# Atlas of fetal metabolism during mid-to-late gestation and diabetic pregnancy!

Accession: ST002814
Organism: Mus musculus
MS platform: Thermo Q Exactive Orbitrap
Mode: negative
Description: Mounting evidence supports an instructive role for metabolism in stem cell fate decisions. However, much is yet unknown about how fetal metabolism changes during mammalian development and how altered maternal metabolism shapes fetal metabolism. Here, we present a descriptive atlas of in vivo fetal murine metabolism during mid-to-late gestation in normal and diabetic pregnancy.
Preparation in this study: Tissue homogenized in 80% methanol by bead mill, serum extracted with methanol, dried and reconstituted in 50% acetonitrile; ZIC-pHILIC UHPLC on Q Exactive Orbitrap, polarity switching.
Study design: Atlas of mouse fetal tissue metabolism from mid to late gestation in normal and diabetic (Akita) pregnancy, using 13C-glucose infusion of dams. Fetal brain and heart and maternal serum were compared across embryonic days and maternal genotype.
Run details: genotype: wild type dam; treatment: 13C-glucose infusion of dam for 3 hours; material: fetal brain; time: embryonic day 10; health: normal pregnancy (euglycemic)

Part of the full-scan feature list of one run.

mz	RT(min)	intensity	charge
190.982	5.62	2.1e4	-
402.106	5.62	1.9e4	-
251.003	5.62	1.2e4	-
376.117	5.67	2.1e5	1
173.055	5.67	1.3e5	-
425.104	5.67	8.5e4	1
371.973	5.67	8.1e4	-
190.947	5.67	7.3e4	-
364.984	5.67	6.4e4	-
190.992	5.67	5.9e4	-
116.037	5.67	4.7e4	-
128.070	5.67	4.5e4	-
128.978	5.67	3.7e4	-
116.058	5.67	3.7e4	-
215.055	5.67	3.6e4	-
435.088	5.67	3.1e4	-
129.003	5.67	3.0e4	-
326.983	5.67	2.8e4	-
213.001	5.67	2.8e4	-
150.041	5.67	2.7e4	-
450.947	5.67	2.6e4	-
166.078	5.67	2.3e4	-
279.098	5.67	1.9e4	-
365.121	5.67	1.9e4	-
166.060	5.67	1.9e4	-
171.040	5.67	1.6e4	-
131.070	5.67	1.5e4	-
265.044	5.67	1.4e4	-
229.071	5.67	1.3e4	-
392.166	5.67	1.1e4	-
233.077	5.73	1.9e5	1
182.991	5.73	1.0e5	-
143.045	5.73	9.3e4	-
116.084	5.73	5.7e4	-
129.034	5.73	4.9e4	-
480.139	5.73	4.5e4	-
151.025	5.73	3.3e4	-
632.172	5.73	3.3e4	-
174.977	5.73	3.1e4	-
191.055	5.73	2.8e4	-
116.066	5.73	2.6e4	-
129.013	5.73	2.2e4	-
387.080	5.73	1.9e4	-
225.054	5.73	1.6e4	-
398.099	5.73	1.5e4	-
250.986	5.73	1.4e4	-
206.046	5.78	1.2e5	-
184.967	5.78	5.9e4	-
296.073	5.78	5.4e4	-
239.566	5.78	4.3e4	-
188.938	5.78	2.8e4	-
182.998	5.78	2.6e4	-
114.039	5.78	2.6e4	-
364.083	5.78	2.5e4	-
140.977	5.78	1.9e4	-
296.989	5.78	1.9e4	-
246.961	5.78	1.7e4	-
215.046	5.78	1.6e4	-
238.094	5.78	1.2e4	-
165.076	5.83	1.4e5	-
194.905	5.83	1.2e5	-
116.927	5.83	1.0e5	-
122.974	5.83	4.2e4	-
298.913	5.83	3.5e4	-
114.050	5.83	2.8e4	-
377.141	5.83	2.6e4	-
308.057	5.83	2.5e4	-
185.056	5.83	2.3e4	-
114.957	5.83	1.6e4	-
200.002	5.83	1.6e4	-
470.008	5.83	1.5e4	-
337.898	5.83	1.5e4	-
125.034	5.83	1.4e4	-
302.135	5.83	1.3e4	-
168.077	5.89	1.5e5	-
173.956	5.89	5.4e4	-
784.149	5.89	5.2e4	1
326.960	5.89	4.7e4	-
390.980	5.89	4.3e4	-
114.070	5.89	3.5e4	-
192.087	5.89	3.3e4	-
94.955	5.89	3.1e4	-
134.972	5.89	3.0e4	-
238.030	5.89	2.8e4	-
165.997	5.89	2.6e4	-
251.101	5.89	2.6e4	-
194.939	5.89	2.5e4	-
175.071	5.89	2.3e4	-
345.022	5.89	2.3e4	-
188.023	5.89	2.1e4	-
391.570	5.89	2.1e4	-
283.078	5.89	2.0e4	-
170.081	5.89	2.0e4	-
290.028	5.89	1.9e4	-
272.018	5.89	1.9e4	-
303.099	5.89	1.8e4	-
260.013	5.89	1.8e4	-
358.880	5.89	1.4e4	-
80.010	5.89	1.3e4	-
259.920	5.89	1.3e4	-
